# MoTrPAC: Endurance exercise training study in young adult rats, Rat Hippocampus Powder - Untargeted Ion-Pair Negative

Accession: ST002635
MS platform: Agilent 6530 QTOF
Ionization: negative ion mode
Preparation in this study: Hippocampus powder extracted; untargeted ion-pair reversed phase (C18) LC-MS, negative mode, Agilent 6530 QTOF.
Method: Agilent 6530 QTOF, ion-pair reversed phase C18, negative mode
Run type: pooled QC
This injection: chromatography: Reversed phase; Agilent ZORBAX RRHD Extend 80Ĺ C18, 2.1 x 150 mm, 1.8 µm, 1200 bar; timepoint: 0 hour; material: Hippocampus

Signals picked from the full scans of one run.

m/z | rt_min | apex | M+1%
604.308 | 14.99 | 4.0e3 | -
691.248 | 14.99 | 3.8e3 | -
684.297 | 14.99 | 3.5e3 | 39
1043.531 | 14.99 | 3.0e3 | 77
925.097 | 14.99 | 2.3e3 | -
1052.260 | 14.99 | 2.3e3 | 45
776.218 | 14.99 | 2.2e3 | -
548.278 | 14.99 | 1.7e3 | -
664.330 | 14.99 | 1.3e3 | -
424.146 | 14.99 | 1.3e3 | -
1031.132 | 14.99 | 1.2e3 | -
570.288 | 15.02 | 3.2e3 | -
1006.209 | 15.04 | 1.9e3 | 29
297.153 | 15.04 | 1.7e3 | -
660.349 | 15.04 | 1.6e3 | -
493.339 | 15.04 | 1.4e3 | -
714.222 | 15.04 | 1.2e3 | -
362.238 | 15.05 | 3.9e3 | -
666.299 | 15.05 | 3.8e3 | 38
337.205 | 15.05 | 3.8e3 | -
679.247 | 15.05 | 3.7e3 | -
836.255 | 15.05 | 2.9e3 | 44
764.223 | 15.05 | 2.5e3 | 49
591.293 | 15.05 | 2.3e3 | -
849.203 | 15.05 | 2.1e3 | -
751.278 | 15.05 | 2.0e3 | -
209.949 | 15.05 | 1.8e3 | -
934.043 | 15.05 | 1.7e3 | -
822.613 | 15.05 | 1.6e3 | -
882.534 | 15.05 | 1.5e3 | 50
1140.676 | 15.05 | 1.5e3 | -
1052.622 | 15.05 | 1.4e3 | -
1104.001 | 15.05 | 1.2e3 | -
1189.112 | 15.05 | 1.2e3 | -
540.333 | 15.05 | 1.2e3 | -
1091.186 | 15.05 | 1.2e3 | -
496.313 | 15.07 | 3.7e3 | -
594.134 | 15.07 | 3.0e3 | 39
921.231 | 15.07 | 2.7e3 | -
571.855 | 15.07 | 2.1e3 | -
573.305 | 15.07 | 2.1e3 | 32
934.175 | 15.07 | 1.8e3 | -
1184.698 | 15.07 | 1.7e3 | 65
667.626 | 15.07 | 1.4e3 | -
682.284 | 15.09 | 3.8e3 | -
983.994 | 15.09 | 3.8e3 | -
809.601 | 15.09 | 3.8e3 | -
679.110 | 15.09 | 3.4e3 | -
741.809 | 15.09 | 2.7e3 | -
568.254 | 15.09 | 2.6e3 | -
657.339 | 15.09 | 1.5e3 | -
1019.158 | 15.09 | 1.4e3 | -
401.899 | 15.09 | 1.2e3 | -
312.173 | 15.09 | 1.2e3 | -
628.314 | 15.12 | 2.2e3 | -
544.259 | 15.14 | 3.8e3 | -
1137.541 | 15.14 | 3.7e3 | 53
496.273 | 15.14 | 3.3e3 | -
834.467 | 15.14 | 2.5e3 | 76
656.780 | 15.14 | 2.5e3 | -
130.934 | 15.14 | 1.5e3 | -
460.272 | 15.14 | 1.4e3 | -
708.353 | 15.14 | 1.2e3 | 54
1052.570 | 15.15 | 5.0e3 | 56
636.301 | 15.15 | 4.9e3 | -
956.046 | 15.15 | 4.7e3 | 29
1152.074 | 15.15 | 4.7e3 | 34
603.358 | 15.15 | 4.6e3 | -
607.214 | 15.15 | 3.8e3 | 28
452.243 | 15.15 | 3.7e3 | -
388.223 | 15.15 | 3.4e3 | -
573.378 | 15.15 | 2.9e3 | 35
389.279 | 15.15 | 2.5e3 | -
631.288 | 15.15 | 2.3e3 | -
731.566 | 15.15 | 1.9e3 | -
1004.540 | 15.15 | 1.9e3 | 48
679.058 | 15.15 | 1.7e3 | -
714.165 | 15.15 | 1.7e3 | -
396.115 | 15.15 | 1.2e3 | -
1004.411 | 15.15 | 1.2e3 | 56
1017.536 | 15.15 | 1.1e3 | -
572.259 | 15.17 | 4.3e3 | 34
679.194 | 15.17 | 4.3e3 | -
340.177 | 15.17 | 4.3e3 | -
424.145 | 15.17 | 4.1e3 | 36
381.204 | 15.17 | 3.8e3 | -
59.010 | 15.17 | 3.7e3 | -
764.164 | 15.17 | 2.8e3 | 33
849.135 | 15.17 | 2.4e3 | -
594.086 | 15.17 | 2.1e3 | -
591.248 | 15.17 | 2.1e3 | -
316.897 | 15.17 | 1.9e3 | -
764.028 | 15.17 | 1.8e3 | -
729.337 | 15.17 | 1.6e3 | -
934.105 | 15.17 | 1.6e3 | -
1019.077 | 15.17 | 1.5e3 | -
730.337 | 15.17 | 1.5e3 | -
822.548 | 15.17 | 1.4e3 | -
742.342 | 15.17 | 1.1e3 | -
911.694 | 15.19 | 3.0e3 | -
1081.635 | 15.19 | 2.8e3 | -
826.723 | 15.19 | 2.7e3 | -
571.808 | 15.19 | 2.5e3 | -
1190.019 | 15.19 | 1.6e3 | -
401.867 | 15.19 | 1.5e3 | -
657.225 | 15.19 | 1.3e3 | -
1023.406 | 15.19 | 1.2e3 | -
1008.225 | 15.24 | 5.3e3 | 33
924.371 | 15.24 | 4.3e3 | 34
301.217 | 15.24 | 3.9e3 | -
716.257 | 15.24 | 2.7e3 | 46
425.258 | 15.24 | 2.7e3 | -
801.234 | 15.24 | 2.6e3 | -
971.189 | 15.24 | 2.3e3 | -
469.285 | 15.24 | 2.1e3 | -
818.205 | 15.24 | 1.8e3 | -
543.325 | 15.24 | 1.5e3 | -
631.339 | 15.24 | 1.3e3 | -
484.279 | 15.24 | 1.3e3 | -
758.347 | 15.24 | 1.2e3 | -
673.369 | 15.25 | 4.9e3 | 32
1104.683 | 15.25 | 4.2e3 | 54
665.341 | 15.25 | 4.1e3 | -
1093.202 | 15.25 | 3.8e3 | -
458.349 | 15.25 | 2.7e3 | -
648.249 | 15.25 | 2.7e3 | -
1178.179 | 15.25 | 2.7e3 | -
999.641 | 15.25 | 2.4e3 | 56
733.229 | 15.25 | 2.4e3 | -
607.338 | 15.25 | 2.4e3 | -
604.362 | 15.25 | 1.6e3 | -
747.345 | 15.25 | 1.5e3 | -
130.944 | 15.25 | 1.4e3 | -
760.425 | 15.25 | 1.3e3 | -
506.324 | 15.25 | 1.2e3 | -
790.590 | 15.25 | 1.2e3 | -
1068.651 | 15.25 | 1.2e3 | -
602.349 | 15.25 | 1.2e3 | -
670.394 | 15.27 | 3.0e3 | 33
613.289 | 15.27 | 2.9e3 | 37
652.382 | 15.27 | 2.3e3 | -
461.290 | 15.27 | 2.2e3 | -
568.327 | 15.27 | 2.1e3 | -
1143.582 | 15.27 | 1.9e3 | -
720.405 | 15.27 | 1.6e3 | -
772.364 | 15.27 | 1.6e3 | -
792.191 | 15.27 | 1.5e3 | -
698.269 | 15.27 | 1.4e3 | -
461.365 | 15.27 | 1.2e3 | -
962.139 | 15.27 | 1.2e3 | -
1190.664 | 15.27 | 1.2e3 | -
537.256 | 15.29 | 5.2e3 | 28
633.353 | 15.29 | 3.8e3 | -
684.409 | 15.29 | 3.3e3 | 45
622.234 | 15.29 | 2.8e3 | -
1075.691 | 15.29 | 2.7e3 | 64
362.195 | 15.29 | 2.7e3 | -
1004.337 | 15.29 | 2.3e3 | 71
534.282 | 15.29 | 2.2e3 | -
1058.604 | 15.29 | 2.2e3 | -
707.211 | 15.29 | 2.1e3 | -
630.376 | 15.29 | 1.9e3 | -
723.385 | 15.29 | 1.7e3 | -
1041.634 | 15.29 | 1.6e3 | -
798.564 | 15.29 | 1.5e3 | -
724.387 | 15.29 | 1.3e3 | -
725.305 | 15.29 | 1.3e3 | -
1022.669 | 15.29 | 1.3e3 | -
975.635 | 15.29 | 1.3e3 | -
1019.650 | 15.30 | 3.3e3 | 64
1023.644 | 15.30 | 2.9e3 | 58
950.387 | 15.30 | 2.7e3 | 61
718.353 | 15.30 | 2.5e3 | 46
1108.620 | 15.30 | 2.0e3 | 48
359.221 | 15.30 | 2.0e3 | -
1117.565 | 15.30 | 1.9e3 | 51
664.382 | 15.30 | 1.2e3 | -
970.134 | 15.32 | 4.8e3 | 32
721.328 | 15.32 | 3.2e3 | 39
312.178 | 15.32 | 2.6e3 | -
1032.593 | 15.32 | 2.5e3 | 65
1134.655 | 15.32 | 2.4e3 | 67
605.478 | 15.32 | 2.3e3 | 42
1131.677 | 15.32 | 1.8e3 | 45
1034.609 | 15.32 | 1.5e3 | 67
807.507 | 15.32 | 1.3e3 | -
820.517 | 15.32 | 1.3e3 | -
472.234 | 15.32 | 1.2e3 | -
724.302 | 15.34 | 3.1e3 | -
143.991 | 15.34 | 2.9e3 | -
540.334 | 15.34 | 2.4e3 | 49
309.205 | 15.34 | 2.0e3 | -
809.279 | 15.34 | 1.9e3 | 36
351.221 | 15.34 | 1.6e3 | -
769.425 | 15.34 | 1.4e3 | -
281.249 | 15.35 | 5.1e3 | 20
1045.666 | 15.35 | 5.1e3 | 47
1152.164 | 15.35 | 4.7e3 | 39
1067.647 | 15.35 | 2.8e3 | -
487.340 | 15.35 | 1.7e3 | -
485.283 | 15.35 | 1.7e3 | -
990.586 | 15.35 | 1.6e3 | -
946.558 | 15.37 | 2.3e3 | -
742.273 | 15.37 | 2.1e3 | -
1152.627 | 15.37 | 1.9e3 | 50
321.211 | 15.37 | 1.7e3 | -
875.237 | 15.37 | 1.5e3 | 52
827.250 | 15.37 | 1.4e3 | -
806.303 | 15.37 | 1.4e3 | -
727.590 | 15.37 | 1.3e3 | 67
994.618 | 15.37 | 1.2e3 | -
912.228 | 15.37 | 1.2e3 | -
569.341 | 15.37 | 1.2e3 | -
973.627 | 15.38 | 5.3e3 | 47
572.317 | 15.38 | 4.4e3 | 34
506.292 | 15.38 | 3.1e3 | 27
389.309 | 15.38 | 2.8e3 | -
484.365 | 15.38 | 2.3e3 | 45
1030.351 | 15.38 | 2.0e3 | 63
902.532 | 15.38 | 1.9e3 | -
855.531 | 15.38 | 1.7e3 | -
699.384 | 15.38 | 1.6e3 | -
943.585 | 15.38 | 1.5e3 | 67
858.505 | 15.38 | 1.4e3 | 55
566.367 | 15.38 | 1.3e3 | -
899.561 | 15.38 | 1.3e3 | -
381.247 | 15.38 | 1.3e3 | -
421.292 | 15.40 | 4.1e3 | -
648.249 | 15.40 | 3.8e3 | 28
733.227 | 15.40 | 2.7e3 | 32
556.306 | 15.40 | 2.6e3 | -
1058.603 | 15.40 | 2.2e3 | 63
713.401 | 15.40 | 1.8e3 | 51
667.357 | 15.40 | 1.6e3 | -
1165.652 | 15.40 | 1.5e3 | -
435.253 | 15.40 | 1.4e3 | -
696.397 | 15.40 | 1.4e3 | -
903.586 | 15.40 | 1.4e3 | -
823.611 | 15.40 | 1.2e3 | -
811.503 | 15.40 | 1.2e3 | -
903.179 | 15.40 | 1.2e3 | -
662.364 | 15.42 | 5.2e3 | 44
999.644 | 15.42 | 3.2e3 | 47
748.550 | 15.42 | 2.8e3 | 59
818.204 | 15.42 | 2.4e3 | -
683.387 | 15.42 | 1.7e3 | -
859.561 | 15.42 | 1.6e3 | 76
1084.619 | 15.42 | 1.6e3 | -
1071.680 | 15.42 | 1.3e3 | -
986.227 | 15.42 | 1.3e3 | -
1101.707 | 15.42 | 1.2e3 | -
774.565 | 15.43 | 5.2e3 | 46
1189.661 | 15.43 | 4.7e3 | 51
729.385 | 15.43 | 3.3e3 | 50
395.249 | 15.43 | 1.8e3 | -
815.536 | 15.43 | 1.4e3 | -
634.357 | 15.43 | 1.4e3 | -
684.389 | 15.43 | 1.3e3 | -
749.550 | 15.43 | 1.2e3 | -
988.157 | 15.43 | 1.2e3 | -
1178.178 | 15.45 | 4.7e3 | 33
338.195 | 15.45 | 4.6e3 | -
417.223 | 15.45 | 1.8e3 | -
420.198 | 15.45 | 1.7e3 | -
507.441 | 15.45 | 1.7e3 | -
750.317 | 15.45 | 1.4e3 | -
63.993 | 15.45 | 1.4e3 | -
747.345 | 15.45 | 1.3e3 | -
472.223 | 15.45 | 1.2e3 | -
1093.200 | 15.47 | 5.3e3 | 30
335.220 | 15.47 | 3.5e3 | 35
511.304 | 15.47 | 3.1e3 | -
821.434 | 15.47 | 2.3e3 | 65
677.455 | 15.48 | 3.1e3 | 51
823.572 | 15.48 | 2.1e3 | -
603.440 | 15.48 | 2.0e3 | 55
656.475 | 15.48 | 1.9e3 | -
494.213 | 15.48 | 1.8e3 | -
491.240 | 15.48 | 1.4e3 | -
497.187 | 15.48 | 1.3e3 | -
787.613 | 15.48 | 1.2e3 | -
984.150 | 15.50 | 4.0e3 | 37
655.471 | 15.50 | 2.5e3 | -
1024.206 | 15.50 | 2.2e3 | -
681.372 | 15.50 | 2.0e3 | 59
1194.160 | 15.50 | 2.0e3 | -
678.394 | 15.50 | 1.6e3 | -
769.275 | 15.52 | 5.2e3 | 38
854.253 | 15.52 | 3.8e3 | 29
725.324 | 15.52 | 2.5e3 | 55
681.322 | 15.52 | 1.8e3 | -
1190.111 | 15.52 | 1.6e3 | -
1109.184 | 15.52 | 1.4e3 | -
963.521 | 15.52 | 1.3e3 | 68
939.230 | 15.53 | 2.9e3 | 38
654.457 | 15.53 | 2.4e3 | -
608.321 | 15.53 | 2.3e3 | -
521.261 | 15.55 | 4.3e3 | 24
606.238 | 15.55 | 3.9e3 | -
691.216 | 15.55 | 3.1e3 | 29
776.194 | 15.55 | 2.8e3 | -
653.455 | 15.55 | 2.6e3 | -
447.308 | 15.55 | 2.5e3 | -
946.148 | 15.55 | 1.8e3 | -
579.438 | 15.55 | 1.7e3 | -
1116.104 | 15.55 | 1.6e3 | -
578.347 | 15.55 | 1.3e3 | -
654.364 | 15.55 | 1.2e3 | -
925.537 | 15.55 | 1.2e3 | -
448.219 | 15.57 | 3.1e3 | -
558.261 | 15.57 | 2.5e3 | -
861.171 | 15.57 | 2.2e3 | -
558.165 | 15.57 | 1.8e3 | -
799.412 | 15.57 | 1.6e3 | 59
777.423 | 15.57 | 1.4e3 | 74
549.241 | 15.57 | 1.2e3 | -
527.247 | 15.57 | 1.1e3 | -
467.239 | 15.58 | 5.1e3 | 29
711.458 | 15.58 | 4.9e3 | 60
955.676 | 15.58 | 4.5e3 | 78
689.464 | 15.58 | 3.5e3 | 55
485.145 | 15.58 | 3.5e3 | 19
737.489 | 15.58 | 3.3e3 | 53
541.326 | 15.58 | 3.0e3 | -
933.683 | 15.58 | 2.7e3 | 89
555.191 | 15.58 | 2.7e3 | -
552.217 | 15.58 | 2.5e3 | -
743.446 | 15.58 | 1.9e3 | -
707.390 | 15.58 | 1.7e3 | -
533.199 | 15.58 | 1.5e3 | -
782.568 | 15.58 | 1.5e3 | -
449.222 | 15.58 | 1.5e3 | -
339.202 | 15.58 | 1.4e3 | -
774.443 | 15.58 | 1.4e3 | -
726.389 | 15.58 | 1.3e3 | 51
461.223 | 15.58 | 1.3e3 | -
568.315 | 15.58 | 1.3e3 | -
538.349 | 15.58 | 1.2e3 | -
921.511 | 15.58 | 1.2e3 | -
609.276 | 15.60 | 4.7e3 | -
631.259 | 15.60 | 3.1e3 | -
716.239 | 15.60 | 2.3e3 | -
801.215 | 15.60 | 2.0e3 | -
886.194 | 15.60 | 1.9e3 | -
530.223 | 15.60 | 1.6e3 | 56
447.248 | 15.60 | 1.3e3 | -
796.438 | 15.60 | 1.2e3 | -
475.246 | 15.60 | 1.2e3 | -
939.522 | 15.60 | 1.2e3 | 75
511.304 | 15.62 | 4.1e3 | 34
390.269 | 15.62 | 3.8e3 | -
445.245 | 15.62 | 2.9e3 | -
609.350 | 15.62 | 2.0e3 | 34
971.170 | 15.62 | 1.4e3 | -
650.365 | 15.62 | 1.3e3 | -
723.374 | 15.62 | 1.2e3 | -
788.519 | 15.63 | 2.4e3 | -
812.585 | 15.63 | 1.3e3 | -
865.191 | 15.63 | 1.2e3 | -
601.418 | 15.65 | 4.6e3 | 46
925.606 | 15.65 | 3.2e3 | 51
1117.542 | 15.65 | 2.5e3 | 64
668.438 | 15.65 | 2.0e3 | 62
629.280 | 15.65 | 1.9e3 | -
690.433 | 15.65 | 1.8e3 | -
610.266 | 15.65 | 1.8e3 | -
687.458 | 15.65 | 1.3e3 | -
665.463 | 15.65 | 1.3e3 | -
594.341 | 15.65 | 1.2e3 | -
800.576 | 15.65 | 1.2e3 | -
1032.565 | 15.67 | 2.7e3 | 49
947.585 | 15.67 | 2.5e3 | 64
595.319 | 15.67 | 1.9e3 | -
241.217 | 15.67 | 1.6e3 | -
509.197 | 15.67 | 1.4e3 | -
826.276 | 15.67 | 1.4e3 | -
682.392 | 15.67 | 1.3e3 | -
1035.147 | 15.67 | 1.1e3 | -
446.214 | 15.68 | 5.1e3 | -
427.193 | 15.68 | 4.9e3 | -
443.239 | 15.68 | 3.6e3 | 39
568.359 | 15.68 | 3.4e3 | -
449.189 | 15.68 | 3.2e3 | -
421.244 | 15.68 | 2.8e3 | 30
644.438 | 15.68 | 2.6e3 | -
663.457 | 15.68 | 2.1e3 | -
764.524 | 15.68 | 1.9e3 | 41
780.217 | 15.68 | 1.9e3 | -
774.565 | 15.68 | 1.9e3 | -
231.944 | 15.68 | 1.6e3 | -
641.463 | 15.68 | 1.5e3 | -
950.168 | 15.68 | 1.5e3 | 44
528.217 | 15.68 | 1.5e3 | -
741.293 | 15.68 | 1.2e3 | -
883.675 | 15.68 | 1.1e3 | -
567.342 | 15.70 | 4.1e3 | -
634.338 | 15.70 | 3.9e3 | 30
424.220 | 15.70 | 3.7e3 | 34
609.520 | 15.70 | 2.3e3 | -
572.337 | 15.70 | 2.3e3 | -
